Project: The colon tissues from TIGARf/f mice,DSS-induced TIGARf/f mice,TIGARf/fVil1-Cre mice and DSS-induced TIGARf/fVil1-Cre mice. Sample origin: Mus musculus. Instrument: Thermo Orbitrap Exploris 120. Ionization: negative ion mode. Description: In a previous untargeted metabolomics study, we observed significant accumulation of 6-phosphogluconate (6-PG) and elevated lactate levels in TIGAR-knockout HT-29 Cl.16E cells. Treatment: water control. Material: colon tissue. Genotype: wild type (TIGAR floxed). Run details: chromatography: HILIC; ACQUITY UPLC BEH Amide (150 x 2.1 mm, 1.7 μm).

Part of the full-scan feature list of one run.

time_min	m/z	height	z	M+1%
5.61	156.991	5.2e7	1	4
5.61	352.944	1.7e7	1	9
5.61	450.922	1.0e7	1	12
5.61	254.968	8.1e6	1	7
5.61	548.899	4.6e6	1	14
5.61	646.876	4.2e6	1	16
5.61	238.994	2.7e6	1	8
5.61	744.853	1.9e6	1	21
5.61	630.902	1.6e6	1	17
5.61	842.829	1.1e6	1	19
5.62	434.948	3.2e6	1	12
5.62	336.971	4.3e6	-	-
5.62	532.925	1.6e6	1	13
5.62	89.024	1.1e6	-	-
5.63	181.072	2.1e6	1	8
5.64	141.017	1.4e7	-	-
5.64	320.997	1.2e6	1	9
5.65	235.974	1.6e6	-	-
5.68	134.047	2.3e6	1	6
5.68	221.031	1.5e6	1	4
5.69	87.009	1.0e6	1	3
5.69	409.311	1.2e6	1	30
5.69	89.024	1.2e6	-	-
5.74	182.032	1.7e6	1	6
5.74	139.026	1.1e6	1	5
5.75	146.966	3.1e6	-	-
5.77	208.985	6.3e6	1	2
5.77	79.957	2.7e6	-	-
5.77	286.978	1.6e6	1	5
5.78	119.976	1.9e6	-	-
5.78	124.007	1.4e8	1	0
5.78	249.022	3.7e6	1	4
5.78	125.011	3.2e6	-	-
5.78	499.051	1.3e6	1	12
5.78	125.007	1.0e6	-	-
5.79	271.004	7.5e6	1	4
5.79	119.976	1.8e6	-	-
5.80	208.985	6.5e6	1	2
5.80	206.010	1.1e6	-	-
5.81	126.004	1.5e6	-	-
5.81	409.311	1.1e6	1	29
5.82	182.032	1.4e6	1	6
5.84	128.035	1.3e6	1	7
6.02	146.966	4.8e6	1	0
6.03	134.047	1.4e6	1	5
6.03	143.991	2.4e6	-	-
6.03	119.017	1.2e6	-	-
6.04	731.012	1.1e6	-	-
6.05	649.009	1.4e6	-	-
6.05	738.999	1.2e6	1	25
6.05	373.010	1.9e6	-	-
6.06	305.023	1.0e8	1	10
6.06	387.026	9.7e7	1	11
6.06	469.029	7.0e7	1	14
6.06	551.032	6.8e7	1	16
6.06	633.035	4.7e7	1	18
6.06	715.038	3.3e7	1	20
6.06	797.041	1.3e7	1	23
6.06	879.044	8.0e6	1	21
6.06	961.047	5.1e6	1	28
6.06	1043.051	2.6e6	1	26
6.06	70.338	2.2e6	-	-
6.06	455.013	1.4e6	-	-
6.06	985.008	1.3e6	1	34
6.06	124.002	1.2e6	-	-
6.06	920.047	1.2e6	-	-
6.06	619.019	1.1e6	1	28
6.06	701.023	1.1e6	1	27
6.06	141.017	2.4e8	1	4
6.06	223.020	5.6e7	1	7
6.06	127.001	2.8e6	-	-
6.06	291.007	2.0e6	-	-
6.06	537.017	1.6e6	1	16
6.06	79.449	1.6e6	-	-
6.07	903.005	1.4e6	1	29
6.07	203.087	1.3e6	-	-
6.07	242.043	1.1e6	-	-
6.07	1002.050	1.1e6	2	69
6.08	202.079	5.2e6	-	-
6.08	821.002	1.4e6	-	-
6.08	567.006	1.3e6	-	-
6.08	656.996	1.1e6	-	-
6.10	143.991	2.2e6	-	-
6.12	221.031	1.8e6	1	4
6.12	119.017	1.2e6	1	5
6.14	134.047	1.4e6	1	6
6.16	85.004	1.3e6	1	3
6.23	146.966	5.4e6	1	0
6.38	88.040	2.3e6	-	-
6.40	88.040	6.9e6	-	-
6.42	212.065	1.2e6	-	-
6.42	88.040	3.6e7	1	3
6.42	89.044	1.1e6	1	13
6.43	283.114	7.5e6	1	9
6.43	130.062	6.7e6	1	5
6.44	215.040	2.2e6	1	5
6.44	436.165	1.4e6	-	-
6.46	245.043	1.9e6	1	7
6.79	146.966	5.1e6	-	-
6.86	299.101	2.7e6	1	9
6.86	319.091	1.7e6	1	10
6.86	398.119	1.5e6	1	14
6.86	242.080	6.0e7	1	7
6.86	316.117	3.7e7	1	11
6.86	573.220	3.8e6	1	21
6.86	830.322	1.1e6	1	38
6.87	145.062	6.4e6	1	7
6.87	187.109	5.2e6	1	9
6.87	127.051	1.1e6	1	5
6.88	230.039	3.3e6	1	6
6.88	272.086	2.1e6	1	8
6.92	73.029	2.1e6	-	-
6.93	117.019	1.1e7	1	4
6.93	73.030	4.0e6	1	3
6.99	215.033	1.7e6	1	7
6.99	179.056	3.2e7	1	7
6.99	239.077	5.4e6	1	9
6.99	161.046	3.6e6	1	7
7.00	182.022	1.2e6	1	4
7.00	117.019	7.7e6	1	5
7.02	141.017	4.6e6	-	-
7.09	214.049	1.7e7	1	6
7.11	115.004	1.2e6	1	6
7.11	71.014	1.1e6	1	4
7.25	174.041	1.7e6	1	7
7.29	85.029	2.3e6	1	4
7.33	102.056	1.4e6	1	4
7.33	146.046	1.2e7	1	6
7.33	231.023	2.6e6	1	6
7.33	128.035	2.2e6	1	6
7.33	168.028	1.4e6	1	7
7.33	315.081	1.3e6	1	10
7.79	606.074	3.3e6	1	20
7.80	540.054	1.5e6	1	17
7.80	662.102	1.8e6	1	25
7.91	96.960	1.4e6	-	-
7.93	96.960	2.1e6	-	-
8.01	141.017	3.5e6	-	-
8.81	141.017	3.3e6	-	-
9.25	141.017	3.1e6	-	-
9.59	141.017	3.1e6	-	-
9.98	141.017	3.0e6	-	-
11.23	141.017	2.9e6	-	-
11.66	409.311	6.7e6	1	29
11.75	141.017	2.3e6	-	-
11.89	141.017	1.8e6	-	-
12.29	384.971	1.2e6	-	-
12.44	146.966	5.1e6	-	-
12.51	292.891	1.7e6	-	-
12.53	94.981	2.1e6	-	-
12.53	154.947	1.9e6	-	-
12.54	232.925	4.2e6	-	-
12.54	256.961	2.9e6	-	-
12.54	172.958	1.8e6	-	-
12.55	196.994	1.2e6	-	-
12.56	85.004	1.1e6	-	-
12.59	119.017	1.6e6	-	-
12.77	85.004	1.1e6	-	-
12.83	94.981	1.5e6	-	-
12.87	73.029	1.6e6	-	-
12.91	94.981	1.3e6	-	-
12.95	143.108	1.3e6	-	-
12.95	94.981	1.3e6	-	-
12.99	85.004	2.3e6	-	-
12.99	325.184	2.8e6	-	-
13.01	94.981	1.2e6	-	-
13.02	94.981	1.1e6	-	-
13.03	311.169	1.6e6	-	-
13.04	255.233	4.2e6	-	-
13.05	141.017	3.5e6	-	-
13.05	73.030	2.6e6	-	-
13.05	94.981	1.1e6	-	-
13.06	205.160	1.4e6	-	-
13.09	85.004	1.0e6	-	-
13.10	94.981	1.0e6	-	-
13.19	85.004	1.2e6	-	-
13.25	141.017	6.9e6	-	-
13.33	85.004	1.1e6	-	-
13.64	85.004	1.3e6	1	3
13.85	141.017	5.9e6	-	-
13.87	85.004	1.6e6	-	-
14.03	141.017	5.8e6	-	-
14.12	141.017	5.8e6	-	-
14.14	85.004	1.2e6	-	-
14.40	85.004	2.1e6	-	-
14.49	85.004	1.4e6	-	-
14.87	141.017	5.8e6	-	-
14.88	85.004	1.1e6	-	-
